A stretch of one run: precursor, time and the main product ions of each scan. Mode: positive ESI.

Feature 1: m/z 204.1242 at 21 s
82.9383  4; 85.0295  21; 86.0069  3; 86.0583  2; 101.0019  5; 102.0356  9; 103.0391  5; 113.0227  7; 133.0332  3; 137.0472  3; 145.0495  12; 146.0258  4; 153.0406  2; 157.9863  3; 159.9689  3; 177.0237  4; 185.9904  3; 186.0714  6; 188.0367  3; 198.0055  3; 204.1223  100

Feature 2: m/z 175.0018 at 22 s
84.9627  21; 95.0121  18; 129.0188  14; 130.0501  100; 130.0890  79; 135.0005  21; 157.0131  35; 159.0362  22; 175.0028  95

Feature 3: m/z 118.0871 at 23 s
89.0579  10; 118.0868  100

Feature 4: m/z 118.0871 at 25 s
99.0061  9; 118.0863  100

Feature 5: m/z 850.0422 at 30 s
159.0240  4; 254.9794  4; 326.0002  3; 374.9517  3; 376.0067  4; 413.9597  3; 415.9663  4; 434.9813  6; 487.8736  3; 523.9410  5; 543.9721  4; 563.9693  9; 602.8129  3; 675.9844  11; 677.9350  3; 678.9531  3; 696.0321  4; 808.0013  100; 809.0170  10; 809.3496  4; 809.9879  3; 850.0345  16

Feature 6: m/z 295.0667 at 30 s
132.0991  10; 143.0851  7; 159.0073  11; 159.0290  100; 160.0322  10; 184.0641  7; 202.0675  10; 209.0000  7; 222.1126  8; 225.0830  7; 230.1403  6; 231.1407  9; 270.0314  8; 276.1431  21; 276.2719  8; 277.1464  6; 278.1949  8; 281.1198  4

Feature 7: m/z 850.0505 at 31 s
137.0492  4; 156.9864  5; 159.0301  7; 245.9398  5; 249.9074  4; 329.9811  3; 359.9627  4; 429.9509  3; 431.9486  4; 431.9725  5; 543.9565  7; 545.9844  4; 563.9631  4; 592.0264  4; 675.9776  5; 693.9657  6; 695.9930  3; 733.7802  5; 807.8464  9; 807.9973  100; 809.0063  23; 850.0525  28

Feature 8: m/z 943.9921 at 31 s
137.0458  9; 159.0338  4; 182.0858  5; 268.0966  6; 307.0457  7; 311.0484  5; 326.9869  5; 371.0327  5; 392.0320  6; 451.0111  5; 508.9810  5; 549.0027  5; 634.0475  8; 640.1432  5; 661.5681  10; 673.0433  5; 673.0937  4; 705.0266  5; 719.9036  7; 721.9948  5; 727.9472  7; 943.9875  100

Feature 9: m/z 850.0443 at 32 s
137.0478  4; 145.0697  4; 154.0816  4; 175.9719  4; 196.0820  5; 236.9708  4; 257.9568  3; 412.8362  4; 451.9513  6; 463.9391  3; 486.0942  4; 506.0186  4; 521.0049  5; 543.9604  5; 553.8611  4; 563.9614  8; 574.0109  4; 635.9476  4; 675.9749  19; 693.9783  4; 807.9991  100; 808.9988  13

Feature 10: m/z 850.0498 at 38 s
213.0182  4; 245.9346  8; 317.9272  4; 338.0895  5; 339.9514  4; 398.9918  4; 402.9568  6; 411.9439  5; 495.2013  5; 523.9591  4; 544.9567  5; 584.0128  4; 613.1434  4; 653.9593  4; 675.9732  13; 695.9897  6; 758.1331  4; 807.6792  4; 807.9979  100; 809.0071  5; 818.5959  4; 850.0482  56

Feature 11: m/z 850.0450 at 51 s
120.0829  3; 135.0002  4; 236.9601  5; 442.0058  3; 463.9646  4; 471.9482  4; 552.9677  4; 563.9740  7; 609.4293  6; 643.9774  3; 655.9799  5; 670.9260  4; 675.9906  16; 692.9854  5; 696.4394  3; 739.9273  4; 781.0647  4; 807.4008  4; 808.0042  100; 808.9136  5; 809.0059  14; 850.0541  23

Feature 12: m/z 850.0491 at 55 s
269.9312  3; 285.0853  5; 339.9474  4; 359.9445  6; 411.9265  4; 457.4707  4; 471.0591  3; 480.1573  4; 515.6631  4; 543.9542  6; 563.9703  7; 583.9427  4; 652.8277  4; 656.9658  5; 675.9710  13; 676.9709  5; 694.0113  5; 696.0003  6; 807.9078  8; 807.9988  100; 809.0015  9; 850.0580  24

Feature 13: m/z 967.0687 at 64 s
248.9108  9; 249.0061  8; 324.9243  8; 382.4598  13; 413.0107  9; 417.0011  11; 425.0885  8; 433.9333  14; 454.9360  9; 565.9647  15; 575.0765  8; 593.0504  12; 625.5571  7; 769.9981  9; 790.0096  8; 790.9903  9; 808.0078  7; 905.0679  10; 921.2474  9; 921.9278  15; 922.0165  100; 923.0063  24

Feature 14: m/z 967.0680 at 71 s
82.9366  7; 236.9593  6; 247.9324  9; 249.8848  9; 320.9171  7; 339.9464  11; 342.8506  6; 376.0137  10; 403.9792  8; 451.9557  9; 466.4814  7; 525.9448  6; 544.9359  6; 574.8646  7; 625.8409  7; 655.9649  8; 677.9916  6; 761.9304  6; 801.9881  6; 922.0060  100; 923.0059  17; 944.6039  10

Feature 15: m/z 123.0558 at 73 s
110.9783  9; 113.9670  7; 123.0570  100

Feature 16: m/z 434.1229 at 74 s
116.0135  7; 127.0406  44; 142.0257  9; 144.0101  7; 162.0233  48; 179.0492  81; 179.0745  8; 181.0539  7; 184.0422  7; 184.0696  7; 215.0501  11; 233.0597  32; 245.0574  7; 305.0842  37; 308.0934  84; 309.0951  15; 320.9345  9; 333.0904  6; 359.0901  14; 360.0770  8; 413.2010  6; 434.1205  100

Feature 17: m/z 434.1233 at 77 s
76.0204  6; 77.0279  5; 127.0396  40; 130.0533  7; 141.0528  5; 142.0413  5; 144.0122  7; 162.0242  21; 179.0507  54; 180.0551  6; 181.0513  5; 184.0518  5; 202.0481  5; 233.0570  15; 235.0605  6; 305.0838  16; 306.0940  6; 308.0924  63; 309.0952  5; 327.1852  6; 359.0990  11; 434.1208  100

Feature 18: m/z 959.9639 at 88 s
204.0731  8; 227.0808  8; 268.9220  18; 342.9233  8; 353.1009  8; 356.9366  8; 361.9303  8; 431.7724  8; 446.7915  9; 507.9694  13; 520.7946  8; 556.5537  8; 587.8775  11; 610.4753  9; 654.8894  12; 665.4233  11; 758.3385  9; 772.1965  9; 773.2942  12; 921.9901  17; 957.9672  23; 959.9744  100

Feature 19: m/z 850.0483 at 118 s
188.9599  4; 279.0749  3; 319.9347  8; 340.9258  4; 348.1087  4; 387.0654  5; 424.9341  3; 508.6095  4; 573.1580  3; 583.9698  4; 659.8373  4; 663.9207  3; 675.9830  5; 714.8478  4; 779.9482  4; 807.6851  3; 808.0017  100; 808.6359  4; 809.0006  10; 810.0060  10; 815.9827  3; 850.0485  45

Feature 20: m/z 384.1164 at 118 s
76.0233  11; 129.1020  9; 136.0685  9; 148.0654  10; 162.0789  11; 188.0610  36; 192.0502  19; 193.0511  9; 199.1163  15; 206.0684  12; 234.0563  8; 251.9756  11; 252.0730  100; 252.2256  6; 253.0531  12; 262.0717  9; 290.0730  11; 313.2120  12; 331.2210  10; 349.2309  6; 360.1743  12; 384.1136  70

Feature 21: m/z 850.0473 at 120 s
209.0827  4; 230.9311  4; 236.9551  7; 352.9174  4; 480.0030  4; 543.9536  6; 563.9601  9; 583.9523  5; 625.8477  5; 675.9931  7; 676.9817  4; 694.8442  5; 695.9800  5; 698.5115  4; 730.3083  5; 754.4651  4; 807.7866  6; 807.8963  11; 808.0015  100; 809.0088  19; 810.0170  5; 850.0477  55

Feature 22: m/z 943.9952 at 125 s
295.0554  87; 336.7462  68; 395.4860  71; 466.3334  97; 498.4922  100; 498.7751  68; 513.1024  87; 528.8052  71; 532.3646  58; 541.8206  90; 554.9433  61; 562.8453  65; 572.9713  58; 588.9184  87; 604.2419  68; 629.2722  65; 633.9699  58; 636.7687  74; 680.0302  61; 858.0373  55; 902.0208  84; 942.0964  55

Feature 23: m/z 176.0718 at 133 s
91.0562  10; 100.9917  4; 116.9768  6; 119.0889  5; 131.0072  10; 131.9917  11; 134.0587  32; 139.9629  7; 146.0585  12; 147.0427  8; 147.0633  11; 148.0193  8; 149.0166  10; 151.9296  6; 158.0207  12; 159.0684  7; 165.0089  6; 176.0720  100

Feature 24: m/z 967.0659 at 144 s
140.0685  6; 291.9420  5; 339.9446  5; 386.7704  5; 471.9493  5; 510.0342  5; 514.7977  6; 587.5433  4; 624.9186  4; 657.9720  5; 677.9714  10; 784.7378  5; 784.7797  7; 789.9684  5; 790.0049  7; 820.7969  7; 836.8215  6; 886.0117  4; 921.2878  5; 922.0140  100; 922.9968  28; 924.0248  10

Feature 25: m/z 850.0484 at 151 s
236.9572  4; 245.9362  5; 248.9081  3; 291.9390  6; 411.9347  4; 464.8573  4; 556.8699  4; 588.9332  4; 608.0182  4; 614.5141  3; 676.9806  4; 677.9906  3; 695.9863  3; 701.9092  4; 721.4625  4; 741.5903  3; 756.3488  4; 807.9125  11; 808.0037  100; 808.9943  13; 810.0093  8; 850.0531  26

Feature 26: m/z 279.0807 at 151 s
86.0073  17; 100.0244  5; 132.0117  52; 133.0158  5; 133.0511  6; 134.0597  11; 146.0280  11; 146.0612  12; 148.0768  100; 149.0797  14; 157.0539  7; 159.0689  12; 160.0724  7; 173.0291  10; 174.0800  10; 189.0223  4; 190.0339  42; 191.0387  7; 192.0501  12; 199.0875  4; 212.7525  5; 279.0792  57

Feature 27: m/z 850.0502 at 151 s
185.9453  5; 245.9400  6; 328.9747  5; 348.9794  8; 475.2087  5; 491.1154  7; 493.9656  4; 523.9667  8; 543.9490  5; 586.0685  5; 591.9317  6; 655.9821  6; 675.9828  17; 683.4753  4; 693.9633  5; 730.2736  6; 785.5215  5; 807.9228  7; 808.0019  100; 808.9550  6; 809.0025  13; 850.0546  23

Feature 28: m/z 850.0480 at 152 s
175.9856  5; 245.9240  5; 250.9228  6; 299.9284  5; 319.9389  5; 328.9658  9; 329.9876  5; 357.4018  5; 371.0195  5; 480.9483  6; 507.2883  6; 543.9728  6; 630.5102  5; 643.9920  5; 666.8448  5; 675.9803  21; 693.9888  8; 695.9926  6; 808.0018  100; 809.0005  20; 812.5909  7; 850.0533  50

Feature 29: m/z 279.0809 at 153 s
86.0056  5; 115.0558  3; 119.0742  4; 132.0116  91; 134.0604  11; 136.0826  4; 146.0263  8; 146.0555  6; 148.0755  100; 149.0801  14; 173.0312  7; 174.0787  13; 175.0868  5; 185.0779  4; 190.0315  24; 191.0279  6; 192.0486  10; 199.0872  4; 218.0571  6; 255.9974  4; 262.0668  5; 279.0800  81

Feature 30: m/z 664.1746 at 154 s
171.0234  8; 175.0573  9; 177.0318  12; 179.0271  7; 181.0663  7; 213.1199  7; 221.0801  7; 254.0376  7; 293.0999  16; 335.0855  9; 335.9922  12; 351.0783  9; 467.9822  8; 492.1562  8; 503.1671  8; 521.1616  11; 548.1940  16; 566.1882  24; 589.1639  14; 624.0662  7; 631.1917  10; 664.1727  100

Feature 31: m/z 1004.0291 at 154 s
309.6749  12; 317.8133  11; 352.6974  9; 358.9741  12; 415.0529  14; 416.8723  16; 471.9500  13; 518.0085  10; 634.0583  11; 644.0169  10; 680.4359  11; 708.9699  10; 722.3923  14; 727.1129  9; 733.9514  13; 749.8911  11; 916.7451  12; 943.9355  15; 943.9906  100; 945.0333  12; 964.4761  10; 992.1170  9

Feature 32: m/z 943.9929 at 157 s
78.0324  9; 80.9501  9; 293.7069  10; 327.1875  10; 380.9988  9; 394.9349  10; 403.4864  11; 420.0075  9; 487.5710  18; 516.5645  12; 578.2029  12; 611.0485  6; 612.5363  6; 650.4162  10; 657.9954  6; 683.0206  6; 718.0215  8; 728.0552  10; 799.9797  11; 838.5670  11; 851.9966  8; 943.9864  100

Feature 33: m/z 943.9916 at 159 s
80.9516  8; 185.0839  6; 201.0296  6; 381.9156  11; 447.0503  6; 471.0193  11; 479.1680  13; 490.8693  7; 494.9538  7; 604.5177  6; 617.0421  6; 633.8729  6; 643.9583  9; 668.3062  6; 694.0811  5; 721.9464  6; 739.8371  6; 757.2060  6; 902.0164  5; 925.3696  7; 930.8707  6; 943.9859  100

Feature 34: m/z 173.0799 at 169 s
84.9599  7; 98.9850  12; 102.9708  11; 116.0504  10; 122.0223  10; 130.0408  5; 132.0054  21; 132.9593  10; 136.1696  6; 149.9221  11; 150.0122  58; 154.1297  9; 154.9703  11; 162.0062  12; 167.9478  9; 173.0768  100

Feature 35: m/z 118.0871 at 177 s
112.5260  15; 118.0873  100

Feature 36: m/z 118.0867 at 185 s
104.5129  12; 118.0871  100

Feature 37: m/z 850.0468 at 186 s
176.0018  5; 185.9418  5; 290.1610  5; 304.9807  5; 356.1271  5; 378.4571  5; 422.0865  5; 496.5337  5; 533.9859  6; 583.9963  6; 655.8704  5; 655.9739  9; 675.9835  15; 694.0020  8; 713.1298  6; 724.3620  6; 759.4088  6; 807.9124  10; 807.9995  100; 809.0002  15; 810.0207  10; 850.0532  48

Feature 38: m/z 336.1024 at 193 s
86.0959  7; 143.0284  12; 144.9952  6; 148.0772  38; 149.0846  6; 159.0672  5; 160.0733  5; 171.0303  5; 174.0807  16; 175.0867  10; 183.0752  12; 185.0728  7; 189.0323  37; 190.0345  40; 192.0422  8; 203.0514  8; 216.0483  10; 244.1497  6; 301.1114  5; 314.1390  5; 334.4141  6; 336.1000  100

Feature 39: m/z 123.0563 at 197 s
88.0254  11; 113.9645  8; 123.0544  100

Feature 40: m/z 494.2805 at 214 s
84.0819  11; 86.0960  17; 129.0993  13; 131.0823  24; 132.0852  13; 133.0630  9; 147.0765  15; 159.0826  23; 169.0968  11; 213.1213  9; 227.1017  10; 233.1328  11; 275.1704  13; 288.1225  13; 377.1507  9; 387.1938  14; 406.2409  9; 415.2517  10; 486.2434  9; 488.2699  9; 491.3019  12; 494.2775  100

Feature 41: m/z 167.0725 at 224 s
84.0617  4; 84.9485  10; 84.9612  22; 105.0466  4; 121.0666  100; 122.0668  7; 123.0756  7; 125.9872  6; 143.9982  13; 151.0967  4; 152.0431  7; 162.0072  27; 163.0038  7

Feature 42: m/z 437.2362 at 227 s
130.0997  13; 142.0895  10; 153.0090  11; 157.0679  14; 157.0986  13; 179.0467  11; 214.1993  10; 220.9311  10; 226.1382  13; 239.0483  10; 257.1729  10; 292.9937  12; 339.9839  14; 363.2570  13; 365.2315  12; 371.8096  11; 404.4691  12; 423.7008  11; 427.1900  12; 431.6623  13; 434.9273  14; 437.2353  100

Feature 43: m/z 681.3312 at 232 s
129.1023  26; 181.1029  16; 201.1309  13; 213.0907  12; 226.1553  13; 344.1779  15; 368.1148  12; 387.1888  13; 457.5110  13; 461.7768  21; 519.6315  11; 542.2812  13; 600.6931  11; 612.3245  15; 614.8129  32; 623.4828  11; 672.8116  11; 678.3228  13; 678.5895  16; 678.6730  21; 679.0558  17; 681.3335  100

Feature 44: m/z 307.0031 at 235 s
86.0983  5; 92.0502  7; 93.0565  6; 107.0684  7; 115.0747  7; 142.9996  5; 156.0164  10; 162.0261  9; 165.1256  7; 189.0152  5; 223.9933  5; 233.1239  5; 285.0972  3; 288.1216  8; 290.1467  7; 302.0145  5; 305.1598  6; 305.1992  9; 306.9992  100

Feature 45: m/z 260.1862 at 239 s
85.0177  9; 85.0316  26; 144.0781  5; 144.0988  7; 169.9466  4; 201.0949  6; 206.9905  6; 211.9295  3; 223.0378  5; 224.0416  7; 260.1845  100

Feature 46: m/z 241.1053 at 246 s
137.9805  11; 152.0700  6; 164.0732  7; 199.0804  9; 208.0978  11; 215.0151  5; 227.0630  5; 241.1048  100

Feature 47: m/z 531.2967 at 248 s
86.0976  19; 101.0757  16; 126.0533  12; 129.1018  27; 158.0961  11; 199.1151  17; 201.1234  16; 217.1384  20; 227.1097  15; 301.1504  12; 330.1975  12; 358.1912  14; 423.3711  13; 443.8897  16; 444.8713  13; 488.5266  12; 498.2383  12; 516.2439  12; 523.5134  13; 524.7712  12; 527.9597  12; 531.2968  100

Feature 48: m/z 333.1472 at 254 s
130.0462  6; 140.0727  9; 144.0123  9; 149.0624  23; 150.0604  7; 154.1217  7; 167.1260  10; 172.1391  9; 179.0492  6; 189.0311  8; 212.1088  22; 213.1154  10; 230.1378  22; 250.9358  7; 260.0980  7; 269.1544  11; 278.9503  8; 290.1290  7; 315.0946  8; 317.2080  8; 331.2086  7; 333.1487  100

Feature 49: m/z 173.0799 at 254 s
77.0192  13; 125.9805  9; 146.9969  7; 149.9400  15; 150.0169  41; 155.0125  14; 173.0811  100

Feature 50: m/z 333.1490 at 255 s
84.0369  7; 95.0497  5; 102.0585  8; 116.0187  5; 125.0569  5; 130.0665  6; 149.0568  12; 153.0767  5; 154.1243  5; 169.0593  6; 195.0920  7; 196.9768  6; 204.0408  6; 212.1064  9; 223.0830  6; 230.1252  15; 232.0060  5; 237.0815  7; 271.1187  6; 317.9412  5; 325.8243  7; 333.1482  100

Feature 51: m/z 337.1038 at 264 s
86.0970  8; 125.0786  9; 129.0882  11; 137.0489  15; 170.0011  9; 189.0258  10; 208.2359  7; 236.0323  12; 236.9500  10; 249.0747  8; 262.9250  9; 277.1822  7; 280.9567  10; 282.1138  7; 291.9987  7; 303.2063  7; 312.0501  10; 319.1951  9; 320.1868  11; 334.9835  6; 335.2161  7; 337.1053  100

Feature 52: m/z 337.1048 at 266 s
86.0988  12; 98.9841  15; 113.0607  9; 116.9654  16; 157.0358  10; 199.0581  7; 214.8729  12; 233.9091  15; 247.0747  7; 261.1613  10; 264.9930  7; 265.0956  13; 272.9662  14; 274.8982  7; 276.0821  14; 277.1054  11; 279.0820  8; 290.1923  13; 297.9964  13; 303.1086  12; 331.2302  12; 337.1060  100

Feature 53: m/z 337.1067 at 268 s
83.0235  9; 86.0981  10; 107.0509  7; 132.9153  9; 155.1302  8; 186.9206  11; 193.0390  10; 197.0504  6; 223.0929  5; 229.0312  9; 249.1319  7; 264.9691  6; 274.0350  6; 281.9519  10; 297.0460  5; 309.0940  6; 322.8661  10; 331.2200  9; 334.9500  7; 335.1069  7; 335.1733  7; 337.1067  100

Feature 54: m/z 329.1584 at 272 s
101.0605  8; 102.0606  15; 130.9950  9; 140.0741  14; 149.0525  21; 184.0788  9; 201.0015  9; 202.0294  10; 203.0912  8; 227.0765  8; 236.0730  10; 241.9771  12; 255.1020  12; 262.9147  15; 263.9048  11; 276.9861  10; 280.9379  10; 291.1121  16; 310.2058  8; 321.1516  15; 327.2677  8; 329.1583  100

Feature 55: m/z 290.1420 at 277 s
76.0228  7; 80.9533  12; 95.0870  8; 97.0624  9; 111.0256  8; 132.0119  9; 142.0768  8; 157.1026  7; 173.1348  10; 203.9806  11; 211.8813  10; 217.0524  9; 231.1275  10; 237.9117  8; 245.1367  8; 246.2648  7; 258.1125  10; 260.0400  8; 265.0818  8; 268.9551  8; 270.2486  9; 290.1442  100

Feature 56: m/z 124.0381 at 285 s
123.0562  100; 124.0186  11; 124.0459  12; 124.0918  6

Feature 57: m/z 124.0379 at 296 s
80.0483  43; 113.9619  21; 124.0414  100

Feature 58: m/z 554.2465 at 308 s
126.0190  11; 136.0720  15; 187.1104  13; 200.1467  18; 247.9404  12; 327.1308  11; 358.1697  13; 376.1634  12; 398.1216  11; 447.7559  11; 467.1921  20; 476.2043  13; 487.2641  13; 500.2125  15; 516.3040  18; 518.2233  18; 519.2246  30; 527.9997  18; 536.2324  26; 538.2481  18; 552.2773  15; 554.2477  100

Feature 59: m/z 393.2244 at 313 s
181.0130  5; 187.0177  4; 196.0840  4; 197.0469  4; 201.0479  5; 201.1667  5; 217.0549  5; 236.9642  6; 237.1535  5; 244.0184  4; 244.9025  4; 260.0910  4; 269.1125  6; 320.9752  5; 330.1616  4; 367.6692  7; 375.1397  7; 375.2118  34; 376.2216  5; 382.1537  8; 391.1906  4; 393.2230  100

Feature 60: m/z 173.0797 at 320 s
122.0227  12; 127.0619  5; 132.0033  7; 137.0199  7; 149.9263  5; 150.0162  37; 156.1137  6; 157.0327  6; 161.0617  8; 167.9548  6; 173.0784  100

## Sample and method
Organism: Mus musculus
Mass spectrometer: Bruker impact HD (Q-TOF)
Preparation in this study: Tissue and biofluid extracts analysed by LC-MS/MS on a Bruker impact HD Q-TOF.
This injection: treatment: poly(I:C) (maternal immune stimulation); time: embryonic day 17.5; material: colon
Title: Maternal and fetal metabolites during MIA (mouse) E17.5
